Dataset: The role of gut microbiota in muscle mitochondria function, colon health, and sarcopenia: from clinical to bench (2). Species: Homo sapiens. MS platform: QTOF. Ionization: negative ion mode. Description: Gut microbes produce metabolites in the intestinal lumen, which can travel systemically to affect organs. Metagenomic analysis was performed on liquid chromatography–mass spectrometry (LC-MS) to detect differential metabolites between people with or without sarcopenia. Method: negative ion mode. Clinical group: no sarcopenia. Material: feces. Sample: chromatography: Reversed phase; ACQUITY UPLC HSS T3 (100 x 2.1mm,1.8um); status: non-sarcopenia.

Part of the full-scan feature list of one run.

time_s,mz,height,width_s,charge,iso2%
74,77.055,7.8e3,4,1,-
74,281.885,5.0e3,4,-,-
74,283.883,4.7e3,4,1,26
74,247.906,3.2e3,4,-,-
74,125.874,1.5e3,36,-,-
75,117.020,5.7e3,4,1,-
75,245.909,4.9e3,5,-,-
75,102.028,3.3e3,4,-,-
75,240.994,1.4e3,4,-,-
75,241.884,1.4e3,4,-,-
77,267.073,2.2e4,3,1,2
77,359.124,3.0e3,4,1,-
77,303.050,1.3e3,4,-,-
78,135.031,2.3e3,4,-,-
79,282.084,3.7e3,4,-,-
83,179.002,1.1e3,5,-,-
86,219.853,3.0e3,29,-,-
91,141.868,4.0e3,131,-,-
94,159.066,1.8e3,5,-,-
94,103.921,1.3e3,69,-,-
99,189.957,1.5e3,68,-,-
101,249.978,1.6e3,106,-,-
103,131.035,1.7e4,4,1,-
103,87.046,9.6e3,4,-,-
103,283.068,1.9e3,4,-,-
103,293.873,1.8e3,4,-,-
103,257.897,1.2e3,4,-,-
104,255.899,2.1e3,4,-,-
104,291.876,1.8e3,4,-,-
109,164.072,2.7e4,4,1,-
109,147.045,1.3e3,4,-,-
110,201.889,1.1e3,18,-,-
111,165.042,2.7e3,3,-,-
112,225.088,1.1e3,4,-,-
113,117.056,1.4e3,4,-,-
113,173.082,1.3e3,3,-,-
114,152.036,1.4e3,4,-,-
117,122.894,1.2e3,58,-,-
121,144.045,2.4e3,7,1,-
121,188.036,1.1e3,6,-,-
122,131.035,3.2e4,3,1,-
122,87.046,1.4e4,4,1,-
122,293.873,1.9e3,3,-,-
122,113.025,1.5e3,4,-,-
122,255.899,2.4e3,3,-,-
122,291.876,2.0e3,4,-,-
122,257.897,1.4e3,4,-,-
123,218.103,8.7e3,3,1,-
132,143.865,2.6e3,163,-,-
133,393.118,1.1e3,5,-,-
134,253.119,1.6e3,3,-,-
136,160.041,4.1e4,3,1,-
136,206.046,2.3e4,3,1,-
136,178.051,6.2e3,3,1,-
136,162.056,3.5e3,4,1,-
136,117.035,1.7e3,3,-,-
137,159.032,2.5e3,3,-,-
138,254.067,2.2e3,4,-,-
139,184.061,3.1e3,3,-,-
139,195.053,1.3e3,3,-,-
140,453.198,1.1e3,6,1,-
142,208.114,5.8e3,3,1,-
143,203.083,3.6e3,3,1,-
144,153.019,1.2e3,4,-,-
144,307.889,1.1e3,3,-,-
145,145.051,1.5e4,3,1,-
145,534.169,3.8e3,6,2,-
145,101.061,2.7e3,3,-,-
145,83.051,2.4e3,3,-,-
145,131.071,1.8e3,10,-,-
145,269.915,1.6e3,4,-,-
145,1069.342,1.3e3,5,1,-
146,200.030,1.3e3,3,-,-
146,198.033,3.9e3,3,-,-
151,101.061,1.1e3,3,-,-
152,145.051,3.3e3,3,-,-
152,143.071,3.0e3,3,-,-
152,144.045,1.3e3,4,-,-
153,453.198,1.3e3,4,1,-
155,397.149,1.4e3,3,-,-
155,129.056,1.1e3,21,-,-
156,541.176,4.6e3,3,2,-
156,1083.359,1.3e3,3,1,-
162,157.087,9.4e3,2,1,-
167,137.061,7.3e3,3,1,-
167,181.050,6.6e3,3,1,-
167,343.889,1.1e3,2,-,-
169,433.113,2.0e3,3,1,-
177,359.076,1.1e3,6,-,-
178,311.056,2.5e3,5,1,-
178,119.018,1.2e3,3,-,-
182,183.083,8.3e4,3,1,1
182,139.092,5.3e3,3,1,-
182,345.920,1.8e3,3,-,-
182,395.134,1.5e3,7,-,-
182,268.059,1.3e3,3,-,-
182,303.031,1.2e3,3,-,-
182,343.923,2.3e3,3,-,-
182,182.076,1.8e3,3,-,-
183,181.050,1.5e3,3,-,-
184,501.269,3.9e3,3,1,-
185,229.098,7.1e3,3,1,-
185,159.066,3.5e3,3,-,-
185,87.046,7.4e4,3,1,-
187,109.030,2.4e3,3,-,-
187,151.040,1.1e3,3,-,-
190,501.270,2.6e3,3,1,-
190,229.098,1.8e3,4,-,-
191,283.082,1.2e3,3,-,-
195,285.171,3.8e4,3,1,1
195,321.147,5.5e3,3,1,30
195,446.011,2.5e3,3,1,91
195,348.166,2.3e3,3,-,-
195,231.069,1.6e3,3,-,-
195,410.034,1.1e3,3,-,-
196,305.070,3.0e4,3,1,3
196,327.051,1.2e3,3,-,-
197,137.061,1.2e3,3,-,-
200,159.066,1.5e3,3,-,-
201,307.085,2.0e3,3,-,-
201,222.077,1.9e3,4,-,-
201,107.051,2.2e4,2,1,-
201,311.881,4.0e3,3,-,-
201,313.878,3.3e3,3,-,-
201,121.029,2.3e3,3,-,-
201,139.040,2.3e3,2,-,-
201,93.035,1.7e3,3,-,-
202,152.036,1.1e3,4,-,-
202,377.135,1.3e3,3,-,-
204,459.999,6.0e3,2,1,27
204,458.002,6.0e3,2,-,-
204,432.980,5.0e3,2,1,49
204,395.007,1.7e3,3,-,-
204,299.149,1.1e3,3,-,-
204,430.983,3.9e3,3,1,-
204,457.025,1.8e3,2,-,-
204,455.027,1.7e3,3,-,-
204,397.004,1.7e3,3,-,-
204,521.868,1.1e3,3,-,-
207,501.161,7.5e4,2,1,3
207,545.150,2.1e4,2,1,4
207,167.035,5.0e3,2,1,-
207,608.145,4.8e3,2,1,-
207,643.117,3.9e3,3,1,-
207,152.011,3.1e3,3,-,-
207,1091.305,1.9e3,2,-,-
211,190.051,3.9e4,2,1,-
211,146.061,1.4e4,3,1,-
211,243.124,6.4e3,3,1,-
211,144.045,2.2e3,3,-,-
211,131.038,1.4e3,3,-,-
214,209.046,1.9e3,10,-,-
214,159.066,2.1e4,2,1,-
215,115.077,4.4e3,3,-,-
215,285.171,2.1e3,3,-,-
218,145.087,3.2e3,22,-,-
219,243.124,1.4e4,2,1,-
219,119.053,1.5e3,22,-,-
219,323.161,1.3e3,3,-,-
220,165.056,1.3e3,3,-,-
220,321.145,1.4e3,3,-,-
222,227.129,3.8e3,3,1,-
222,241.108,9.2e3,3,1,-
226,173.082,1.4e4,3,1,-
226,111.082,1.4e3,3,-,-
231,283.155,2.5e3,3,1,-
232,209.082,2.3e3,3,-,-
234,233.093,1.1e3,3,-,-
235,209.949,1.1e3,23,-,-
236,165.056,6.3e3,3,1,-
240,98.067,8.4e4,3,1,-
240,156.072,6.5e4,3,1,1
240,323.161,2.4e3,3,-,-
240,316.913,2.1e3,3,-,-
240,318.910,1.9e3,3,1,31
240,112.082,5.6e3,3,1,-
240,97.060,2.8e3,3,-,-
241,155.065,2.0e3,3,-,-
241,329.102,2.0e3,3,1,-
241,392.098,1.6e3,3,1,-
244,146.062,1.9e3,4,-,-
244,204.067,7.6e4,3,1,1
244,220.061,1.3e4,3,1,-
244,144.045,6.5e3,4,1,-
244,328.931,2.7e3,3,1,52
244,128.051,2.4e3,3,1,-
244,423.119,1.4e3,3,1,-
244,349.118,1.4e3,3,1,-
244,236.056,1.2e3,4,-,-
244,116.051,1.2e3,4,-,-
244,265.046,1.1e3,4,-,-
244,421.103,1.1e3,3,-,-
244,127.871,1.1e3,4,-,-
245,158.061,7.1e3,3,1,-
245,249.051,2.4e3,4,-,-
245,174.056,1.6e3,3,-,-
245,130.066,1.4e3,4,-,-
247,101.061,6.2e4,3,1,-
252,483.216,1.9e3,3,1,-
252,265.108,1.1e3,3,-,-
